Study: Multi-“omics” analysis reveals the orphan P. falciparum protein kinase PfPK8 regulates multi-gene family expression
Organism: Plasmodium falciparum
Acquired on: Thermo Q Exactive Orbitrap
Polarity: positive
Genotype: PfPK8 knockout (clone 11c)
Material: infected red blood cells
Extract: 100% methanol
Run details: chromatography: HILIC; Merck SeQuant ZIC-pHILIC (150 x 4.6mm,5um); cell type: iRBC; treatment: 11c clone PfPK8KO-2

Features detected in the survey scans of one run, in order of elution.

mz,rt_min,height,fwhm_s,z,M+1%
130.076,12.28,4.9e5,12,-,-
130.095,12.28,2.6e5,5,-,-
152.068,12.28,1.5e5,14,-,-
720.018,12.28,1.0e5,9,-,-
144.066,12.28,1.0e5,16,-,-
301.151,12.30,6.2e5,16,-,-
251.164,12.30,3.6e5,13,-,-
281.136,12.30,2.7e5,11,-,-
644.361,12.30,2.7e5,13,1,31
230.066,12.30,2.4e5,14,-,-
391.182,12.30,2.2e5,12,-,-
288.203,12.30,1.7e5,18,-,-
340.327,12.30,1.6e5,13,-,-
348.774,12.30,1.5e5,24,-,-
347.249,12.30,1.4e5,9,-,-
114.091,12.30,1.4e5,48,-,-
341.175,12.30,1.3e5,11,-,-
300.706,12.30,1.2e5,16,-,-
200.113,12.32,1.7e5,21,-,-
402.145,12.32,1.4e5,14,-,-
304.175,12.32,1.2e5,5,-,-
598.417,12.33,1.1e5,12,-,-
556.236,12.33,1.1e5,8,-,-
278.124,12.35,6.9e5,14,1,11
340.225,12.35,3.8e5,8,-,-
212.078,12.35,2.3e5,16,-,-
158.154,12.35,2.0e5,67,-,-
221.176,12.35,1.4e5,9,-,-
201.576,12.35,1.3e5,8,-,-
248.076,12.35,1.3e5,11,-,-
198.098,12.35,1.3e5,18,-,-
320.091,12.35,1.2e5,25,-,-
376.136,12.35,1.2e5,6,-,-
148.039,12.35,1.1e5,4,-,-
131.084,12.37,1.1e5,9,-,-
177.087,12.38,1.1e5,6,-,-
490.251,12.38,1.1e5,14,-,-
260.113,12.38,1.1e5,10,-,-
130.073,12.40,3.8e5,9,-,-
132.091,12.40,1.5e5,7,-,-
118.076,12.41,5.9e5,11,-,-
163.060,12.41,3.4e5,12,-,-
130.102,12.41,2.2e5,11,-,-
143.045,12.41,2.1e5,14,-,-
100.112,12.41,2.1e5,17,-,-
345.095,12.41,1.1e5,13,-,-
227.114,12.41,1.1e5,11,-,-
173.092,12.43,8.1e5,12,1,6
428.178,12.43,5.2e5,13,1,22
260.197,12.43,2.3e5,17,-,-
198.089,12.43,1.9e5,14,-,-
451.328,12.43,1.0e5,10,-,-
364.137,12.44,2.5e5,11,-,-
300.130,12.44,1.5e5,11,-,-
119.083,12.44,1.4e5,10,-,-
244.129,12.46,4.9e5,12,-,-
340.303,12.46,4.6e5,4,-,-
234.108,12.46,4.0e5,26,-,-
633.262,12.46,2.9e5,14,1,32
162.050,12.46,1.7e5,9,-,-
453.411,12.46,1.7e5,11,-,-
212.068,12.46,1.6e5,4,-,-
351.251,12.46,1.2e5,12,-,-
344.091,12.48,7.0e5,11,-,-
140.068,12.48,4.0e5,13,-,-
235.164,12.48,2.4e5,10,-,-
135.113,12.48,1.4e5,6,-,-
355.223,12.48,1.1e5,8,-,-
574.095,12.49,2.6e5,11,1,28
304.151,12.49,2.3e5,14,-,-
118.100,12.49,1.7e5,17,-,-
240.109,12.49,1.6e5,5,-,-
118.071,12.49,1.4e5,9,-,-
370.172,12.49,1.2e5,13,-,-
118.053,12.51,1.1e5,11,-,-
118.078,12.53,4.2e5,6,-,-
147.076,12.53,2.3e5,17,-,-
550.063,12.53,1.7e5,24,-,-
201.016,12.53,1.6e5,14,-,-
340.225,12.54,2.5e5,9,-,-
200.113,12.54,1.4e5,12,-,-
284.099,12.56,1.2e6,14,1,13
318.130,12.57,3.1e5,12,-,-
496.204,12.57,1.5e5,11,-,-
606.063,12.57,1.2e5,6,-,-
446.053,12.59,3.3e5,20,-,-
873.074,12.59,2.5e5,18,-,-
393.050,12.59,1.5e5,13,-,-
1190.090,12.59,1.3e5,13,1,54
718.061,12.59,1.2e5,13,-,-
499.056,12.60,3.2e5,19,-,-
607.060,12.60,1.9e5,13,-,-
1196.087,12.62,2.8e5,13,-,-
444.057,12.62,2.7e5,28,-,-
872.076,12.62,2.2e5,14,-,-
710.071,12.62,2.2e5,20,-,-
555.055,12.62,2.0e5,17,-,-
556.054,12.62,1.5e5,7,-,-
141.091,12.62,1.3e5,18,-,-
503.051,12.62,1.3e5,11,-,-
